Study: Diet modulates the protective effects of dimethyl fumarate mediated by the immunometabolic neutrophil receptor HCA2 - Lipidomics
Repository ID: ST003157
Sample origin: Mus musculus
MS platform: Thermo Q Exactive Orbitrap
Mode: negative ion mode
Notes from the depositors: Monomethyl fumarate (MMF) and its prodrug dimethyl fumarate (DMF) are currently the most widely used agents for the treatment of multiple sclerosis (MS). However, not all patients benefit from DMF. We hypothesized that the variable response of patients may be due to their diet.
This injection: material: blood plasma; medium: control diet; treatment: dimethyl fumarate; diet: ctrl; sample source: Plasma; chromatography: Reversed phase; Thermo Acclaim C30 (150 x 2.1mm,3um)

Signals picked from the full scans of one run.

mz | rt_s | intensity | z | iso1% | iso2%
993.711 | 900 | 1.7e5 | - | - | -
670.600 | 900 | 1.6e5 | - | - | -
886.655 | 900 | 1.6e5 | - | - | -
1211.631 | 900 | 1.6e5 | - | - | -
1648.300 | 900 | 1.4e5 | - | - | -
800.617 | 900 | 1.4e5 | 1 | 39 | -
996.614 | 900 | 1.1e5 | 1 | 56 | -
638.574 | 903 | 5.5e5 | 1 | 44 | -
1644.337 | 903 | 4.7e5 | 1 | 108 | 61
1712.324 | 903 | 3.8e5 | 1 | 119 | 60
592.568 | 903 | 3.4e5 | - | - | -
1780.310 | 903 | 3.1e5 | 1 | 106 | 67
774.602 | 903 | 3.1e5 | 1 | 55 | -
769.624 | 903 | 3.0e5 | - | - | -
1848.299 | 903 | 2.9e5 | 1 | 90 | 68
863.687 | 903 | 2.6e5 | 1 | 57 | -
1279.826 | 903 | 2.4e5 | 1 | 90 | -
970.599 | 903 | 2.3e5 | 1 | 51 | -
1917.290 | 903 | 2.3e5 | - | - | -
977.591 | 903 | 1.4e5 | 1 | 58 | -
1985.273 | 903 | 1.4e5 | - | - | -
1106.572 | 903 | 1.1e5 | - | - | -
958.540 | 903 | 1.0e5 | - | - | -
831.727 | 903 | 1.0e5 | - | - | -
1026.596 | 903 | 9.3e4 | 1 | 86 | -
2052.256 | 903 | 9.1e4 | - | - | -
864.614 | 903 | 8.5e4 | - | - | -
1919.265 | 903 | 6.8e4 | - | - | -
1065.605 | 903 | 4.8e4 | - | - | -
1171.598 | 906 | 5.9e5 | 1 | 61 | 20
876.682 | 906 | 4.0e5 | 1 | 61 | -
822.565 | 906 | 3.8e5 | 1 | 56 | -
1618.322 | 906 | 3.4e5 | 1 | 101 | 46
1686.308 | 906 | 3.1e5 | 1 | 90 | -
1567.253 | 906 | 2.9e5 | 1 | 89 | 50
821.632 | 906 | 2.8e5 | 1 | 56 | 32
1754.295 | 906 | 2.4e5 | 1 | 119 | 70
913.669 | 906 | 2.3e5 | 1 | 63 | -
1822.283 | 906 | 2.0e5 | - | - | -
890.553 | 906 | 1.9e5 | - | - | -
889.621 | 906 | 1.9e5 | 1 | 60 | -
1636.240 | 906 | 1.8e5 | - | - | -
1375.560 | 906 | 1.7e5 | - | - | -
1703.219 | 906 | 1.6e5 | - | - | -
1120.597 | 906 | 1.5e5 | - | - | -
1049.643 | 906 | 1.4e5 | 1 | 59 | -
1185.616 | 906 | 1.4e5 | 1 | 52 | -
1117.627 | 906 | 1.4e5 | 1 | 66 | -
1038.586 | 906 | 1.4e5 | 1 | 62 | -
1890.269 | 906 | 1.4e5 | 1 | 112 | 82
1093.580 | 906 | 1.3e5 | - | - | -
1958.256 | 906 | 1.3e5 | 1 | 115 | -
875.688 | 906 | 1.3e5 | - | - | -
958.609 | 906 | 1.2e5 | 1 | 63 | -
944.668 | 906 | 1.2e5 | - | - | -
981.655 | 906 | 1.2e5 | 1 | 68 | -
1824.290 | 906 | 1.1e5 | - | - | -
1113.564 | 906 | 1.1e5 | - | - | -
1161.569 | 906 | 1.1e5 | 1 | 59 | -
662.610 | 906 | 1.1e5 | - | - | -
2120.235 | 906 | 9.5e4 | - | - | -
846.682 | 906 | 9.0e4 | - | - | -
1045.576 | 906 | 7.7e4 | - | - | -
830.674 | 909 | 6.0e5 | - | - | -
984.555 | 909 | 5.8e5 | 1 | 49 | 16
1239.584 | 909 | 4.4e5 | 1 | 58 | 22
1052.542 | 909 | 3.7e5 | 1 | 50 | -
883.693 | 909 | 3.6e5 | 1 | 53 | -
1307.571 | 909 | 2.7e5 | 1 | 62 | 19
1120.529 | 909 | 2.2e5 | 1 | 48 | -
1188.516 | 909 | 1.7e5 | 1 | 52 | -
1443.545 | 909 | 1.2e5 | 1 | 54 | -
1321.590 | 909 | 8.7e4 | 1 | 52 | -
785.623 | 909 | 8.6e4 | - | - | -
2095.234 | 909 | 6.7e4 | - | - | -
1256.575 | 909 | 6.5e4 | - | - | -
1097.591 | 909 | 6.5e4 | - | - | -
1389.574 | 909 | 6.2e4 | - | - | -
1324.489 | 909 | 5.4e4 | - | - | -
1102.852 | 912 | 6.2e5 | 1 | 70 | 26
707.596 | 912 | 4.4e5 | 1 | 47 | -
680.576 | 912 | 4.3e5 | 1 | 48 | 31
734.631 | 912 | 2.3e5 | 1 | 57 | -
1641.334 | 912 | 1.6e5 | 1 | 136 | -
980.621 | 912 | 1.6e5 | 1 | 39 | -
896.681 | 912 | 1.5e5 | 1 | 42 | -
1709.324 | 912 | 1.5e5 | 1 | 118 | -
1777.307 | 912 | 1.4e5 | 1 | 120 | -
680.619 | 912 | 1.2e5 | - | - | -
874.596 | 912 | 1.2e5 | 1 | 71 | -
1845.295 | 912 | 1.1e5 | 1 | 124 | -
937.618 | 912 | 1.1e5 | - | - | -
1253.603 | 912 | 1.0e5 | 1 | 57 | -
1048.607 | 912 | 1.0e5 | - | - | -
1256.502 | 912 | 8.7e4 | - | - | -
855.595 | 912 | 8.0e4 | - | - | -
1324.563 | 912 | 7.0e4 | 1 | 80 | -
1064.602 | 912 | 6.1e4 | - | - | -
1230.560 | 912 | 5.7e4 | - | - | -
378.154 | 912 | 5.6e4 | - | - | -
990.650 | 914 | 6.9e5 | 1 | 56 | -
868.689 | 914 | 4.0e5 | 1 | 56 | -
936.674 | 914 | 3.8e5 | 1 | 59 | 18
912.633 | 914 | 2.5e5 | 1 | 47 | 24
1058.637 | 914 | 2.0e5 | 1 | 58 | -
938.609 | 914 | 1.4e5 | - | - | -
1126.624 | 914 | 1.1e5 | - | - | -
908.595 | 914 | 1.0e5 | - | - | -
976.584 | 914 | 8.7e4 | - | - | -
1511.535 | 914 | 8.6e4 | 1 | 66 | -
1116.593 | 914 | 8.5e4 | - | - | -
1005.668 | 914 | 6.3e4 | - | - | -
692.572 | 914 | 6.1e4 | - | - | -
886.700 | 914 | 4.6e4 | - | - | -
1392.550 | 914 | 4.4e4 | - | - | -
1252.566 | 914 | 4.4e4 | - | - | -
772.589 | 917 | 2.0e5 | 1 | 57 | -
1239.833 | 917 | 1.7e5 | - | - | -
1193.828 | 917 | 1.2e5 | 1 | 62 | -
888.616 | 917 | 9.5e4 | - | - | -
654.606 | 917 | 7.4e4 | - | - | -
682.636 | 917 | 6.2e4 | - | - | -
1307.820 | 917 | 4.8e4 | - | - | -
743.610 | 917 | 4.8e4 | - | - | -
1460.538 | 917 | 4.0e4 | - | - | -
776.562 | 919 | 2.0e5 | 1 | 52 | -
994.730 | 919 | 1.8e5 | 1 | 66 | 20
1063.721 | 919 | 4.1e4 | - | - | -
802.486 | 919 | 4.0e4 | - | - | -
1496.923 | 921 | 3.0e5 | - | - | -
1164.519 | 923 | 1.5e5 | 1 | 57 | -
1498.928 | 923 | 1.4e5 | 1 | 30 | -
794.608 | 923 | 1.0e5 | 1 | 62 | -
1565.908 | 923 | 4.2e4 | - | - | -
841.573 | 923 | 3.6e4 | - | - | -
892.569 | 925 | 4.2e5 | 1 | 56 | 13
964.634 | 925 | 4.0e5 | 1 | 60 | 15
960.556 | 925 | 3.8e5 | 1 | 51 | 12
1028.545 | 925 | 2.9e5 | 1 | 53 | 15
664.591 | 925 | 2.6e5 | 1 | 38 | 12
804.595 | 925 | 2.3e5 | 1 | 46 | -
842.675 | 925 | 2.0e5 | - | - | -
618.585 | 925 | 1.9e5 | 1 | 42 | -
1076.837 | 925 | 1.9e5 | 1 | 68 | 25
1096.531 | 925 | 1.8e5 | 1 | 62 | -
765.606 | 925 | 1.1e5 | 1 | 50 | -
910.599 | 925 | 1.1e5 | - | - | -
1232.504 | 925 | 1.1e5 | 1 | 58 | -
1300.491 | 925 | 1.0e5 | - | - | -
944.559 | 925 | 1.0e5 | - | - | -
942.640 | 925 | 9.3e4 | - | - | -
1100.607 | 925 | 7.9e4 | - | - | -
946.556 | 925 | 7.3e4 | 1 | 61 | -
620.599 | 925 | 7.1e4 | - | - | -
654.562 | 925 | 6.4e4 | - | - | -
872.584 | 925 | 5.9e4 | - | - | -
1368.478 | 925 | 5.7e4 | - | - | -
814.554 | 925 | 5.6e4 | 1 | 61 | -
886.617 | 925 | 5.0e4 | - | - | -
1436.466 | 925 | 4.6e4 | - | - | -
1018.511 | 925 | 4.3e4 | - | - | -
950.568 | 925 | 4.2e4 | - | - | -
850.563 | 925 | 4.1e4 | - | - | -
1042.560 | 925 | 3.7e4 | - | - | -
872.688 | 927 | 6.0e5 | 1 | 52 | 14
910.658 | 927 | 4.7e5 | 1 | 50 | -
750.547 | 927 | 2.8e5 | 1 | 50 | -
968.714 | 927 | 2.6e5 | 1 | 59 | 16
1032.620 | 927 | 1.3e5 | 1 | 48 | -
978.645 | 927 | 9.7e4 | 1 | 72 | -
1036.702 | 927 | 8.6e4 | - | - | -
1046.633 | 927 | 6.1e4 | 1 | 59 | -
1168.597 | 927 | 4.7e4 | - | - | -
882.581 | 927 | 4.7e4 | 1 | 52 | -
1114.621 | 927 | 3.9e4 | 1 | 73 | -
814.680 | 930 | 4.4e5 | 1 | 57 | 18
912.672 | 930 | 2.5e5 | - | - | -
866.630 | 930 | 2.4e5 | 1 | 55 | -
890.630 | 930 | 1.3e5 | 1 | 44 | -
880.690 | 930 | 9.0e4 | 1 | 48 | -
1003.608 | 930 | 6.9e4 | - | - | -
851.661 | 930 | 5.3e4 | - | - | -
1071.596 | 930 | 5.1e4 | - | - | -
877.676 | 930 | 4.9e4 | - | - | -
934.618 | 930 | 4.8e4 | 1 | 57 | -
1139.583 | 930 | 4.1e4 | 1 | 59 | -
1484.586 | 930 | 3.6e4 | - | - | -
799.667 | 933 | 2.6e5 | 1 | 50 | 16
1063.652 | 933 | 2.2e5 | 1 | 60 | 15
1469.565 | 933 | 1.3e5 | 1 | 70 | -
1335.601 | 933 | 1.0e5 | - | - | -
1605.538 | 933 | 6.1e4 | 1 | 77 | -
1551.571 | 933 | 5.4e4 | - | - | -
852.653 | 933 | 5.1e4 | - | - | -
1391.549 | 933 | 4.8e4 | - | - | -
1282.588 | 933 | 4.4e4 | - | - | -
1214.600 | 933 | 4.3e4 | - | - | -
1350.573 | 933 | 4.1e4 | 1 | 79 | -
927.677 | 934 | 5.4e5 | 1 | 51 | 18
995.664 | 934 | 3.0e5 | 1 | 55 | 19
1266.605 | 934 | 1.9e5 | 1 | 67 | -
1131.639 | 934 | 1.9e5 | 1 | 40 | -
1199.627 | 934 | 1.6e5 | 1 | 43 | -
1401.577 | 934 | 1.6e5 | 1 | 75 | 55
1537.553 | 934 | 9.5e4 | 1 | 67 | -
814.600 | 934 | 8.8e4 | 1 | 44 | -
1161.739 | 934 | 8.1e4 | 1 | 74 | -
1323.560 | 934 | 6.3e4 | - | - | -
1459.535 | 934 | 5.0e4 | - | - | -
987.636 | 934 | 4.3e4 | - | - | -
857.764 | 934 | 4.1e4 | - | - | -
938.649 | 934 | 4.0e4 | - | - | -
1393.554 | 934 | 3.8e4 | - | - | -
598.855 | 934 | 3.8e4 | - | - | -
908.679 | 934 | 3.7e4 | - | - | -
394.891 | 934 | 3.6e4 | - | - | -
944.677 | 936 | 7.1e4 | 1 | 62 | -
895.665 | 936 | 4.7e4 | - | - | -
1619.556 | 936 | 4.3e4 | 1 | 67 | -
1673.530 | 936 | 4.1e4 | - | - | -
804.577 | 938 | 6.9e4 | - | - | -
1281.631 | 938 | 3.8e4 | - | - | -
668.622 | 938 | 3.8e4 | - | - | -
735.503 | 938 | 3.7e4 | - | - | -
616.930 | 938 | 3.6e4 | - | - | -
957.743 | 939 | 2.3e5 | 1 | 57 | 21
1564.910 | 939 | 1.7e5 | 1 | 75 | 35
792.594 | 939 | 1.4e5 | 1 | 47 | -
1383.874 | 939 | 9.9e4 | 1 | 63 | 29
1632.894 | 939 | 6.8e4 | 1 | 94 | -
698.632 | 939 | 6.1e4 | - | - | -
832.617 | 939 | 6.0e4 | - | - | -
823.607 | 939 | 5.8e4 | 1 | 66 | -
1348.609 | 939 | 5.7e4 | 1 | 58 | -
594.585 | 939 | 5.3e4 | - | - | -
652.626 | 939 | 4.8e4 | - | - | -
842.631 | 939 | 4.2e4 | - | - | -
1700.888 | 939 | 4.1e4 | 1 | 95 | -
1187.754 | 939 | 3.7e4 | 1 | 80 | -
864.615 | 941 | 1.8e5 | 1 | 58 | -
794.608 | 941 | 9.3e4 | - | - | -
822.603 | 941 | 6.7e4 | - | - | -
640.592 | 941 | 6.5e4 | - | - | -
1451.861 | 941 | 5.3e4 | 1 | 73 | -
605.890 | 941 | 5.3e4 | - | - | -
537.902 | 941 | 4.5e4 | - | - | -
589.902 | 941 | 3.7e4 | - | - | -
700.605 | 942 | 4.0e5 | - | - | -
754.660 | 942 | 8.6e4 | 1 | 46 | -
703.607 | 942 | 6.9e4 | - | - | -
1280.623 | 942 | 5.7e4 | - | - | -
1004.729 | 942 | 4.8e4 | - | - | -
932.603 | 942 | 3.7e4 | - | - | -
886.658 | 945 | 5.7e5 | 1 | 51 | 15
833.678 | 945 | 3.8e5 | 1 | 53 | 12
939.683 | 945 | 3.5e5 | 1 | 53 | 16
727.624 | 945 | 2.3e5 | 1 | 40 | -
1007.671 | 945 | 2.1e5 | 1 | 63 | 17
752.563 | 945 | 2.0e5 | 1 | 51 | 11
1075.658 | 945 | 1.7e5 | 1 | 65 | 19
637.591 | 945 | 1.7e5 | - | - | -
1143.644 | 945 | 1.4e5 | 1 | 60 | 24
811.671 | 945 | 1.4e5 | - | - | -
970.732 | 945 | 1.2e5 | 1 | 59 | -
1211.633 | 945 | 1.1e5 | 1 | 60 | 28
726.548 | 945 | 9.8e4 | 1 | 55 | -
954.646 | 945 | 9.7e4 | 1 | 67 | -
820.627 | 945 | 8.3e4 | - | - | -
1347.606 | 945 | 8.1e4 | - | - | -
1415.595 | 945 | 7.8e4 | 1 | 59 | 41
990.750 | 945 | 6.9e4 | 1 | 54 | -
1483.583 | 945 | 6.1e4 | - | - | -
773.656 | 945 | 6.1e4 | - | - | -
591.586 | 945 | 6.1e4 | - | - | -
1039.725 | 945 | 5.8e4 | 1 | 63 | -
654.583 | 945 | 5.5e4 | - | - | -
778.621 | 945 | 5.4e4 | 1 | 50 | -
1037.640 | 945 | 4.0e4 | - | - | -
1225.650 | 945 | 3.7e4 | - | - | -
828.531 | 945 | 3.6e4 | - | - | -
854.677 | 947 | 5.1e5 | 1 | 56 | -
782.610 | 947 | 3.7e5 | 1 | 47 | 13
678.607 | 947 | 3.2e5 | 1 | 49 | 13
808.670 | 947 | 2.3e5 | 1 | 52 | -
632.601 | 947 | 2.0e5 | 1 | 41 | -
1036.756 | 947 | 1.5e5 | 1 | 56 | -
695.598 | 947 | 1.2e5 | 1 | 34 | -
901.666 | 947 | 9.2e4 | 1 | 50 | -
668.579 | 947 | 8.8e4 | - | - | -
744.595 | 947 | 8.1e4 | 1 | 41 | -
692.622 | 947 | 7.4e4 | 1 | 44 | -
850.599 | 947 | 7.1e4 | 1 | 60 | -
1022.633 | 947 | 6.5e4 | 1 | 62 | -
922.660 | 947 | 6.4e4 | 1 | 62 | -
969.653 | 947 | 6.2e4 | - | - | -
1104.742 | 947 | 5.2e4 | 1 | 63 | -
1090.622 | 947 | 4.7e4 | 1 | 71 | -
646.617 | 947 | 4.6e4 | - | - | -
885.714 | 947 | 4.4e4 | - | - | -
918.590 | 947 | 3.9e4 | - | - | -
812.667 | 949 | 2.8e5 | 1 | 48 | -
856.627 | 949 | 2.6e5 | 1 | 46 | -
875.659 | 949 | 4.2e4 | - | - | -
698.875 | 949 | 4.0e4 | - | - | -
893.650 | 949 | 3.8e4 | - | - | -
816.616 | 951 | 2.4e5 | 1 | 52 | -
884.603 | 951 | 5.2e4 | - | - | -
564.938 | 951 | 4.1e4 | - | - | -
942.853 | 951 | 3.6e4 | - | - | -
674.588 | 953 | 5.4e5 | 1 | 47 | 34
806.610 | 953 | 5.2e5 | 1 | 55 | 25
701.608 | 953 | 4.3e5 | 1 | 44 | -
874.599 | 953 | 1.2e5 | 1 | 55 | 23
918.663 | 953 | 8.8e4 | 1 | 60 | -
790.600 | 953 | 7.7e4 | 1 | 52 | -
942.584 | 953 | 6.2e4 | - | - | -
798.601 | 953 | 5.9e4 | - | - | -
1010.574 | 953 | 5.7e4 | - | - | -
802.515 | 953 | 4.2e4 | - | - | -
1078.560 | 953 | 4.1e4 | - | - | -
946.693 | 955 | 1.5e5 | 1 | 54 | -
848.643 | 955 | 1.3e5 | - | - | -
728.645 | 955 | 1.3e5 | 1 | 56 | -
945.689 | 955 | 9.2e4 | - | - | -
752.604 | 955 | 8.5e4 | - | - | -
932.793 | 955 | 6.6e4 | 1 | 69 | -
669.581 | 955 | 5.5e4 | - | - | -
890.696 | 957 | 5.9e5 | 1 | 52 | 15
877.704 | 957 | 3.6e5 | 1 | 60 | 19
842.675 | 957 | 3.5e5 | 1 | 50 | -
652.590 | 957 | 2.2e5 | 1 | 38 | -
794.608 | 957 | 1.9e5 | 1 | 48 | -
958.685 | 957 | 1.7e5 | 1 | 54 | -
830.673 | 957 | 1.7e5 | - | - | -
606.584 | 957 | 1.6e5 | 1 | 36 | -
1403.592 | 957 | 1.4e5 | 1 | 58 | -
836.654 | 957 | 1.2e5 | 1 | 78 | -
880.668 | 957 | 1.2e5 | 1 | 52 | 59
991.610 | 957 | 1.2e5 | 1 | 41 | -
1379.548 | 957 | 1.1e5 | 1 | 67 | 49
1059.597 | 957 | 7.9e4 | 1 | 53 | -
1026.676 | 957 | 7.9e4 | - | - | -
1127.584 | 957 | 7.7e4 | 1 | 60 | -
1406.565 | 957 | 7.5e4 | 1 | 72 | -
1195.569 | 957 | 6.6e4 | 1 | 73 | -
975.637 | 957 | 5.4e4 | - | - | -
1043.624 | 957 | 5.2e4 | 1 | 50 | -
1247.582 | 957 | 5.2e4 | 1 | 76 | -
1393.561 | 957 | 5.0e4 | - | - | -
1662.535 | 957 | 4.7e4 | - | - | -
2327.222 | 957 | 4.5e4 | - | - | -
642.562 | 957 | 4.3e4 | - | - | -
1569.574 | 957 | 4.2e4 | - | - | -
2068.285 | 957 | 4.1e4 | 1 | 114 | -
1529.538 | 957 | 4.1e4 | - | - | -
1013.680 | 957 | 3.9e4 | 1 | 77 | -
1321.590 | 961 | 5.2e5 | 1 | 57 | 22
1389.577 | 961 | 3.7e5 | 1 | 67 | 33
868.690 | 961 | 2.8e5 | 1 | 48 | -
1039.612 | 961 | 2.1e5 | 1 | 60 | 41
903.637 | 961 | 2.0e5 | 1 | 58 | 41
1646.354 | 961 | 2.0e5 | 1 | 112 | 55
1063.655 | 961 | 2.0e5 | 1 | 65 | 18
971.624 | 961 | 2.0e5 | 1 | 52 | 53
1199.631 | 961 | 1.9e5 | 1 | 53 | 19
1525.552 | 961 | 1.9e5 | 1 | 67 | 33
1714.340 | 961 | 1.9e5 | 1 | 99 | 62
1131.643 | 961 | 1.9e5 | 1 | 54 | -
995.667 | 961 | 1.9e5 | 1 | 56 | -
1850.311 | 961 | 1.9e5 | 1 | 85 | 64
1918.298 | 961 | 1.8e5 | 1 | 79 | 49
1782.326 | 961 | 1.7e5 | 1 | 106 | 60
1335.606 | 961 | 1.7e5 | 1 | 60 | -
1175.586 | 961 | 1.6e5 | 1 | 58 | 50
1107.600 | 961 | 1.6e5 | 1 | 71 | 55
1243.574 | 961 | 1.5e5 | 1 | 66 | 44
862.668 | 961 | 1.4e5 | 1 | 57 | -
1471.582 | 961 | 1.3e5 | 1 | 57 | -
1986.287 | 961 | 1.3e5 | 1 | 95 | 79
1311.560 | 961 | 1.2e5 | 1 | 62 | 53
2054.271 | 961 | 1.1e5 | 1 | 109 | 69
998.642 | 961 | 1.1e5 | 1 | 59 | -
930.655 | 961 | 1.1e5 | 1 | 42 | -
1202.603 | 961 | 1.1e5 | 1 | 67 | -
1270.590 | 961 | 9.7e4 | 1 | 63 | -
1338.577 | 961 | 8.8e4 | 1 | 57 | -
2122.259 | 961 | 8.6e4 | 1 | 128 | 73
822.687 | 961 | 8.5e4 | 1 | 69 | -
2259.235 | 961 | 8.2e4 | - | - | -
2190.244 | 961 | 7.6e4 | 1 | 89 | 69
1093.665 | 961 | 7.4e4 | - | - | -
1025.679 | 961 | 7.4e4 | - | - | -
1607.555 | 961 | 7.3e4 | 1 | 67 | -
897.682 | 961 | 7.1e4 | - | - | -
796.625 | 961 | 6.9e4 | - | - | -
1161.653 | 961 | 6.5e4 | 1 | 66 | -
1221.821 | 961 | 6.4e4 | 1 | 68 | -
744.557 | 961 | 6.4e4 | - | - | -
1365.614 | 961 | 6.1e4 | 1 | 52 | -
1229.639 | 961 | 6.0e4 | 1 | 87 | -
